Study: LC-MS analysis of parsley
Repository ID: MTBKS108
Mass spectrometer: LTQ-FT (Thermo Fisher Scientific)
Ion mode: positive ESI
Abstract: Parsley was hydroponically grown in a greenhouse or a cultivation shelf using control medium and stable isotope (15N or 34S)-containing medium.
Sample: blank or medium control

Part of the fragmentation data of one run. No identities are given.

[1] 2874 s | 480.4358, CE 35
(462.492,100)
(434.284,78)
(464.853,62)
(285.006,25)
(416.944,24)
(463.448,21)
(238.182,15)
(403.347,10)
(426.783,10)
(407.855,8)
(207.056,8)
(397.097,8)
(375.938,7)

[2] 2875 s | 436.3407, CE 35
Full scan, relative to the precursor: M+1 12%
(391.124,100)
(419.082,13)
(418.226,9)
(407.787,5)
(148.883,3)
(261.159,3)
(167.159,3)
(229.172,3)
(376.807,3)
(348.207,2)
(124.001,2)
(393.407,2)

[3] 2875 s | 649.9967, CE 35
(390.358,100)
(588.524,85)
(603.078,76)
(632.523,67)
(631.314,53)
(558.171,44)
(622.458,39)
(554.297,31)

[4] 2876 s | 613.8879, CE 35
(586.365,100)
(356.848,42)
(605.457,36)
(466.292,35)
(454.540,28)
(567.841,24)
(431.205,23)
(445.115,22)
(597.299,21)
(596.059,12)
(266.855,11)
(563.083,10)
(571.035,9)
(199.118,9)

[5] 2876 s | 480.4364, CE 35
(462.349,100)
(444.099,75)
(399.025,44)
(437.876,39)
(199.020,34)
(417.187,32)
(419.194,32)
(346.186,31)
(166.200,23)
(434.108,20)
(240.775,18)
(381.250,18)
(420.292,18)
(196.802,18)
(293.318,17)
(327.790,17)
(294.118,16)
(203.005,16)

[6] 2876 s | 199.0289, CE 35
(97.019,100)
(83.007,98)
(157.866,96)
(106.979,57)
(111.100,53)
(181.174,48)
(120.950,42)
(68.945,42)
(81.042,40)
(94.971,38)
(92.971,35)
(100.093,30)
(78.985,27)
(114.051,27)
(128.125,25)
(85.964,23)
(124.975,21)
(139.077,19)

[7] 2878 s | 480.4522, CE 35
(461.892,100)
(443.855,40)
(416.978,30)
(323.718,27)
(367.278,23)
(434.178,23)
(393.353,21)
(419.495,20)
(222.928,20)
(314.168,19)
(465.033,18)
(377.924,18)
(138.960,16)
(401.079,15)
(159.154,14)
(268.963,13)
(336.977,12)
(422.452,12)

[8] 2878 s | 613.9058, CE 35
(595.448,100)
(355.336,61)
(413.258,55)
(596.109,45)
(419.284,44)
(479.482,34)
(567.997,29)
(556.229,27)

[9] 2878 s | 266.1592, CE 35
(249.087,100)
(247.992,68)
(251.039,22)
(96.963,19)
(206.176,11)
(225.000,10)
(220.110,10)
(99.988,8)
(100.879,8)
(224.028,7)
(206.906,6)
(221.105,6)
(136.115,5)
(122.845,5)
(102.057,4)
(99.049,4)
(82.878,4)
(138.972,3)

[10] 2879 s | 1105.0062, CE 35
(1048.935,100)

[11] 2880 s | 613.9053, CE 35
(567.840,100)
(516.323,80)
(596.150,47)
(589.879,38)
(357.249,35)
(555.297,31)
(603.477,30)
(337.223,28)
(601.782,22)
(350.969,20)

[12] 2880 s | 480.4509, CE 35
(462.506,100)
(211.132,41)
(324.767,37)
(307.081,36)
(227.183,31)
(286.112,30)
(445.042,22)
(463.514,22)
(381.391,22)
(198.077,21)
(181.145,21)
(283.118,20)
(357.057,18)
(294.238,17)
(421.141,17)
(416.941,17)
(453.530,16)
(349.282,15)

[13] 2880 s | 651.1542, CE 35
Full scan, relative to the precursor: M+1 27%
(271.104,100)
(519.021,58)
(433.181,9)
(633.149,5)
(403.072,3)

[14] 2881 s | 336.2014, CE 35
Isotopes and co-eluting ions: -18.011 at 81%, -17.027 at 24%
(318.063,100)
(318.994,73)
(123.075,69)
(169.060,44)
(300.896,36)
(114.977,30)
(251.130,21)
(201.123,21)
(290.872,21)
(242.827,18)
(261.065,16)
(300.244,14)
(215.139,13)
(155.122,10)
(185.079,10)
(293.098,9)
(282.906,9)
(156.861,9)

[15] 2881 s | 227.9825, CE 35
(186.844,100)
(209.192,8)
(210.169,6)
(211.072,3)
(191.137,3)
(95.042,2)

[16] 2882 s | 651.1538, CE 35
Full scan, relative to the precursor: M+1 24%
(271.188,100)
(519.267,45)
(565.052,5)
(475.039,3)
(605.197,3)
(403.027,3)

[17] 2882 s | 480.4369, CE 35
(421.174,100)
(463.446,77)
(438.968,67)
(462.186,56)
(436.513,49)
(365.204,34)
(448.864,31)
(423.280,30)
(460.053,29)
(433.725,27)
(464.217,23)
(376.233,22)
(152.080,22)
(378.465,22)
(396.772,21)
(307.214,21)
(422.481,21)
(331.152,20)

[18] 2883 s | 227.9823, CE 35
(186.977,100)
(211.137,7)
(210.136,7)
(191.112,5)
(169.049,5)
(193.104,4)
(207.006,2)

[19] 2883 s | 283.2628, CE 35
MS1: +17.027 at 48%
(265.217,100)
(135.034,14)
(149.091,11)
(94.867,10)
(177.162,8)
(123.075,8)
(121.068,7)
(98.985,6)
(165.121,5)
(236.965,5)
(163.020,5)
(225.151,5)
(155.011,5)
(137.084,5)
(111.076,5)
(268.117,5)
(227.139,4)
(107.145,4)

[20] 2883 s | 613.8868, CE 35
(596.634,100)
(355.031,37)
(483.221,36)
(358.125,34)
(541.528,33)
(233.081,27)
(455.398,22)
(356.186,19)
(518.140,18)
(558.032,14)
(556.596,14)
(597.680,12)
(238.960,11)
(327.888,9)

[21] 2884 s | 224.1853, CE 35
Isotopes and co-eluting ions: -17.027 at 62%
(206.973,100)
(182.922,76)
(208.131,11)
(200.825,4)
(178.037,3)
(180.058,2)

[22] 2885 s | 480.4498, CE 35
(462.041,100)
(463.231,57)
(212.076,39)
(436.781,38)
(337.308,35)
(309.252,29)
(175.187,27)
(195.055,27)
(423.014,27)
(383.043,23)
(160.996,20)
(438.878,20)
(156.851,17)
(236.780,17)
(311.206,17)
(460.039,17)
(324.814,16)
(420.437,14)

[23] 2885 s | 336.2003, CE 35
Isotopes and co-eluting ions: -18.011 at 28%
(318.117,100)
(319.065,76)
(123.005,71)
(300.809,63)
(290.751,59)
(115.014,33)
(251.223,25)
(262.199,15)
(172.874,13)
(273.073,12)
(305.010,10)
(201.059,10)
(294.758,9)
(122.094,9)
(108.994,8)
(101.064,8)
(203.243,8)
(195.067,7)

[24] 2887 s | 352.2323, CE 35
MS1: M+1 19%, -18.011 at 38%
(334.146,100)
(288.803,32)
(113.088,21)
(316.332,11)
(335.348,10)
(277.981,9)
(311.119,8)
(123.072,8)
(287.873,8)
(130.979,8)
(342.718,7)
(294.280,7)
(250.109,7)
(139.010,5)
(215.992,5)
(328.678,5)
(306.206,4)
(152.145,4)

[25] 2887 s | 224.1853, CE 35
(207.036,100)
(182.938,75)
(208.001,13)
(200.773,5)
(179.872,2)
(178.082,2)

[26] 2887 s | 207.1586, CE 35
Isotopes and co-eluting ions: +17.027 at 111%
(151.008,100)
(133.016,53)
(145.097,28)
(89.042,23)
(189.184,7)
(161.108,5)
(179.001,2)
(107.016,2)

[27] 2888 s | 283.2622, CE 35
(265.258,100)
(247.279,40)
(135.016,16)
(241.206,14)
(149.069,13)
(123.050,12)
(108.945,12)
(94.906,11)
(121.023,11)
(237.148,8)
(137.120,6)
(163.133,6)
(168.996,6)
(107.049,6)
(165.157,5)
(191.095,5)
(242.148,5)
(151.164,5)

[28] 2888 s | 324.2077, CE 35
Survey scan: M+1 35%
(268.160,100)
(212.091,3)
(288.697,2)

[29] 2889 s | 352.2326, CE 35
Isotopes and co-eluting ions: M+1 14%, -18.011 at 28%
(334.106,100)
(288.882,44)
(123.083,24)
(141.012,17)
(113.061,15)
(130.928,13)
(230.845,9)
(264.165,9)
(287.230,9)
(293.203,8)
(316.280,8)
(210.189,7)
(270.767,5)
(278.159,5)
(342.726,5)
(119.155,5)
(311.257,5)
(171.215,5)

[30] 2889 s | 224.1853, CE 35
(206.990,100)
(182.974,69)
(208.038,14)
(200.906,4)
(178.044,3)

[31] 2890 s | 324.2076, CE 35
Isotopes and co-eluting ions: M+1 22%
(268.139,100)
(212.062,3)
(288.848,3)

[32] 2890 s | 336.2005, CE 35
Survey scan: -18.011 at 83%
(123.090,100)
(318.249,98)
(319.044,95)
(301.008,70)
(251.158,67)
(300.130,38)
(169.051,38)
(260.865,29)
(115.064,28)
(290.825,23)
(201.076,22)
(154.869,21)
(203.203,17)
(214.965,15)
(242.753,13)
(100.990,12)
(290.033,12)
(287.241,12)

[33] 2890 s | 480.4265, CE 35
(462.336,100)
(444.290,56)
(427.010,43)
(445.043,40)
(378.977,33)
(463.135,31)
(213.159,29)
(321.984,28)
(238.270,25)
(434.434,25)
(393.397,23)
(224.107,21)
(360.203,17)
(319.143,16)
(438.753,15)
(436.765,13)
(399.051,13)
(425.991,12)

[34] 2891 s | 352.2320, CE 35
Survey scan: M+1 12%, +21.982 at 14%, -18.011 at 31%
(334.076,100)
(113.018,28)
(123.107,26)
(101.053,25)
(111.012,22)
(293.704,18)
(159.103,16)
(154.941,13)
(177.051,10)
(220.163,8)
(185.143,8)
(127.100,8)
(141.065,8)
(181.223,8)
(172.928,7)
(335.234,7)
(199.108,7)
(216.145,6)

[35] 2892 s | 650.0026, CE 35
(489.924,100)
(614.557,38)
(610.912,33)
(632.142,31)
(528.565,25)
(557.569,21)
(525.181,20)
(602.382,19)
(476.882,18)
(529.184,17)
(578.565,15)
(632.761,15)
(494.246,14)
(606.273,14)
(603.929,12)
(341.051,11)
(271.252,7)

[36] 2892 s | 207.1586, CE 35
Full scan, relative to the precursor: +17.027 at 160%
(150.964,100)
(133.010,55)
(145.055,29)
(89.003,20)
(189.141,10)
(165.016,3)
(119.037,2)
(123.050,2)
(100.968,2)
(148.891,2)

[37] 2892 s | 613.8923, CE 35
(596.574,100)
(568.048,40)
(560.229,38)
(549.799,25)
(425.130,20)
(570.425,19)
(567.320,18)
(532.636,17)
(358.389,16)
(230.985,15)
(519.282,14)
(481.295,10)

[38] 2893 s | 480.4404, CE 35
(399.106,100)
(438.987,52)
(382.196,52)
(423.436,46)
(232.918,45)
(444.732,44)
(194.890,43)
(433.958,40)
(458.899,39)
(442.875,38)
(463.347,35)
(286.784,33)
(405.354,33)
(340.706,32)
(452.133,31)
(462.066,31)
(290.682,29)
(459.908,27)

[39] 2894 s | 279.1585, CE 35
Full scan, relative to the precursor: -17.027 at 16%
(204.851,100)
(148.999,31)
(261.170,13)
(221.173,7)
(166.924,4)
(237.265,4)
(94.925,3)
(197.156,3)
(263.194,3)
(179.113,2)
(190.835,2)
(243.222,2)

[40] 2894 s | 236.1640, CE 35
(166.005,100)
(151.084,8)
(221.032,3)

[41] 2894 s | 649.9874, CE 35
(548.402,100)
(552.730,82)
(603.814,57)
(533.640,54)
(339.278,51)
(505.148,49)
(618.449,29)
(479.727,29)
(634.074,22)

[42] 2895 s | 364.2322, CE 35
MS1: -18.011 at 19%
(346.201,100)
(114.972,45)
(346.931,40)
(123.037,30)
(168.862,27)
(251.186,17)
(298.890,16)
(328.112,16)
(317.910,14)
(301.100,14)
(241.060,11)
(322.735,11)
(329.066,11)
(344.318,10)
(233.257,9)
(304.966,8)
(125.050,8)
(319.098,8)

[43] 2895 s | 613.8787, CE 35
(595.823,100)
(481.747,87)
(568.706,78)
(597.334,71)
(554.268,67)
(539.929,48)
(519.001,43)
(268.062,43)
(574.825,40)
(501.715,29)
(522.145,29)
(567.048,24)
(553.208,13)

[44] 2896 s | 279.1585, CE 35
(204.915,100)
(149.007,26)
(261.018,16)
(166.996,5)
(232.986,4)
(251.176,4)
(243.233,3)
(220.876,3)
(192.841,3)
(223.111,2)
(263.140,2)

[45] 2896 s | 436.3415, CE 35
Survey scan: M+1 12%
(390.953,100)
(418.123,14)
(390.325,10)
(148.989,6)
(419.158,5)
(353.662,3)
(260.142,3)
(355.092,3)
(335.856,3)
(333.107,3)
(241.245,3)
(349.326,3)
(401.148,3)
(394.982,3)
(412.782,3)
(294.094,2)
(197.250,2)

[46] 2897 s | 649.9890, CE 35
(591.758,100)
(597.370,99)
(633.089,88)
(560.170,74)
(603.515,66)
(631.502,64)
(302.059,39)
(632.454,38)

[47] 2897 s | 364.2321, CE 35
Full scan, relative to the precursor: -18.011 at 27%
(346.157,100)
(347.099,72)
(169.124,60)
(123.040,43)
(251.281,36)
(300.912,32)
(328.217,21)
(189.213,20)
(254.989,18)
(109.034,16)
(203.070,16)
(170.984,15)
(115.023,15)
(262.009,14)
(283.228,14)
(309.043,13)
(137.022,12)
(125.004,12)

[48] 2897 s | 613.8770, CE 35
(596.348,100)
(577.459,77)
(605.748,57)
(550.092,50)
(418.913,47)
(515.511,41)
(457.287,41)
(478.451,39)
(523.556,33)
(568.205,28)
(432.030,26)
(353.082,24)
(586.667,24)
(355.819,22)
(356.849,22)
(545.261,18)

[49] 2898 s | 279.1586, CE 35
(204.903,100)
(149.071,25)
(261.110,13)
(201.031,7)
(221.157,7)
(237.109,6)
(166.893,6)
(191.160,3)
(192.953,2)
(235.103,2)

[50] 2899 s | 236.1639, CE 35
(166.007,100)
(150.996,9)
(221.100,4)

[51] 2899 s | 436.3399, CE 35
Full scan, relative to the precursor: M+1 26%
(391.264,100)
(418.280,8)
(261.202,4)
(251.009,4)
(372.779,4)
(355.131,4)
(149.002,4)
(278.792,3)
(419.083,3)
(392.395,3)
(260.089,3)
(237.108,3)
(401.166,2)
(197.115,2)
(169.152,2)

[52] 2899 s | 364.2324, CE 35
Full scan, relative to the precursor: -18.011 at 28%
(346.151,100)
(301.001,49)
(115.035,49)
(347.096,38)
(123.148,38)
(169.175,37)
(328.171,34)
(233.120,28)
(250.938,19)
(124.957,18)
(138.841,16)
(306.981,16)
(343.107,16)
(137.088,15)
(211.106,13)
(172.966,13)
(203.118,12)
(335.791,12)

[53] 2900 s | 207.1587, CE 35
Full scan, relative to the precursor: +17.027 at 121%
(150.989,100)
(133.001,52)
(145.024,28)
(88.966,23)
(189.134,8)
(122.991,3)
(191.044,2)
(178.982,2)
(160.952,2)

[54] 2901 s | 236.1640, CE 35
(166.019,100)
(150.913,9)
(221.187,3)

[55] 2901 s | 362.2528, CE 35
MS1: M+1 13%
(344.095,100)
(326.148,85)
(345.115,10)
(308.268,5)
(326.937,4)
(299.082,4)
(321.071,2)
(313.320,2)
(331.215,2)
(155.198,2)

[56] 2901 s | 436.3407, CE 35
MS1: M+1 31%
(391.109,100)
(390.352,17)
(372.885,8)
(418.296,6)
(355.365,4)
(377.043,4)
(419.127,3)
(417.466,3)
(267.161,3)
(337.277,3)
(181.051,2)
(400.944,2)
(179.186,2)

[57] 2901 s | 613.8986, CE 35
(590.229,100)
(595.819,36)
(512.776,25)
(447.281,24)
(354.894,19)
(212.823,19)
(577.849,18)
(536.725,17)
(215.034,14)
(604.791,13)
(356.841,12)
(515.424,11)
(551.394,9)

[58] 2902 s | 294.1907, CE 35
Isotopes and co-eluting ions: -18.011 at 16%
(249.106,100)
(276.074,18)
(230.818,8)
(277.014,7)
(252.903,6)
(123.131,3)
(258.865,3)
(100.994,3)
(219.768,3)
(257.998,3)
(274.026,3)
(230.066,2)

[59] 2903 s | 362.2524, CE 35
(326.269,100)
(344.174,91)
(345.278,4)
(317.225,3)
(299.182,3)
(308.144,3)
(281.082,2)

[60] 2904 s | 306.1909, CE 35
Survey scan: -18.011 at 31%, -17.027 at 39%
(288.245,100)
(243.087,60)
(289.090,57)
(264.964,33)
(271.272,20)
(246.298,8)
(244.832,8)
(124.896,8)
(142.938,7)
(282.740,7)
(158.846,7)
(184.987,6)
(115.082,5)
(171.000,5)
(157.116,5)
(240.761,5)
(192.970,5)
(221.981,4)

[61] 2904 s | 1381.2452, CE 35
(1349.012,100)

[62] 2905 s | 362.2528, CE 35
(344.085,100)
(326.155,83)
(345.125,6)
(299.150,5)
(308.330,3)
(259.319,2)
(317.047,2)

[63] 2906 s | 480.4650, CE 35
(462.464,100)
(463.176,95)
(438.869,47)
(399.257,29)
(435.062,23)
(445.005,21)
(334.830,20)
(447.043,19)
(409.254,16)
(423.116,9)
(213.935,9)
(407.290,9)
(422.319,8)
(453.814,7)
(330.186,5)
(179.192,5)
(243.025,5)
(272.787,5)

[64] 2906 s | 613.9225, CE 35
(612.103,100)
(568.433,95)
(596.380,72)
(555.473,66)
(575.628,63)
(554.285,42)
(358.231,27)

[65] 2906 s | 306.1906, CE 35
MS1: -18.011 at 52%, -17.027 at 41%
(289.045,100)
(288.150,95)
(264.875,59)
(243.003,57)
(261.026,50)
(257.062,18)
(259.270,17)
(271.260,16)
(232.203,12)
(275.890,12)
(274.746,12)
(137.850,12)
(169.180,11)
(249.277,10)
(236.299,10)
(229.091,10)
(127.000,10)
(233.262,9)

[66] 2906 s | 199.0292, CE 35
(97.043,100)
(82.964,98)
(158.011,91)
(106.962,77)
(80.935,74)
(111.077,64)
(92.995,63)
(68.976,61)
(181.208,50)
(94.961,48)
(121.057,45)
(100.032,41)
(163.104,40)
(128.020,36)
(114.075,34)
(78.904,31)
(86.040,27)
(108.927,25)

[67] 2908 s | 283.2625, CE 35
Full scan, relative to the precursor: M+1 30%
(265.205,100)
(247.310,34)
(95.006,18)
(135.082,13)
(109.115,12)
(149.076,11)
(123.109,10)
(267.113,10)
(237.115,9)
(241.172,9)
(177.169,7)
(97.020,6)
(191.235,6)
(225.224,5)
(121.008,5)
(165.058,5)
(136.873,5)
(163.140,4)

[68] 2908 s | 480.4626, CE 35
(462.256,100)
(438.470,72)
(379.300,48)
(382.729,41)
(199.185,35)
(416.184,28)
(169.044,25)
(253.091,25)
(421.104,25)
(236.730,24)
(396.154,21)
(433.846,19)
(422.120,16)
(439.333,16)
(273.336,14)
(331.294,14)
(159.064,13)
(460.262,12)

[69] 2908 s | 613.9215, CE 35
(500.367,100)
(596.055,66)
(346.028,32)
(582.908,29)
(578.516,25)
(323.712,22)
(515.824,19)
(511.549,17)
(440.320,17)
(551.294,11)
(567.984,7)
(593.902,7)
(341.022,7)
(333.387,7)

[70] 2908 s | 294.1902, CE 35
(249.072,100)
(276.103,17)
(276.996,6)
(253.079,5)
(101.052,4)
(231.287,2)
(173.048,2)

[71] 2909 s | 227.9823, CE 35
(186.933,100)
(209.149,9)
(210.163,8)
(168.918,7)
(211.047,5)
(193.039,4)
(191.211,3)
(199.986,2)

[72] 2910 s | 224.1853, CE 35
(207.069,100)
(182.882,91)
(208.121,16)
(206.246,8)
(200.920,5)
(164.987,3)
(178.070,2)

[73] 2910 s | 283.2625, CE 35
(265.209,100)
(247.266,47)
(109.092,21)
(123.092,20)
(149.102,19)
(94.975,19)
(135.082,18)
(121.010,11)
(225.092,9)
(241.042,7)
(227.055,7)
(242.056,6)
(165.055,6)
(223.141,5)
(151.147,5)
(255.160,5)
(110.965,5)
(163.178,5)

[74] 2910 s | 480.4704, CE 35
(445.146,100)
(274.173,69)
(438.974,61)
(462.012,60)
(356.950,41)
(349.062,38)
(463.447,33)
(431.029,31)
(419.099,25)
(310.121,24)
(359.180,24)
(444.267,22)
(240.224,22)
(423.083,22)
(416.866,19)
(218.924,18)
(149.101,17)
(223.011,17)
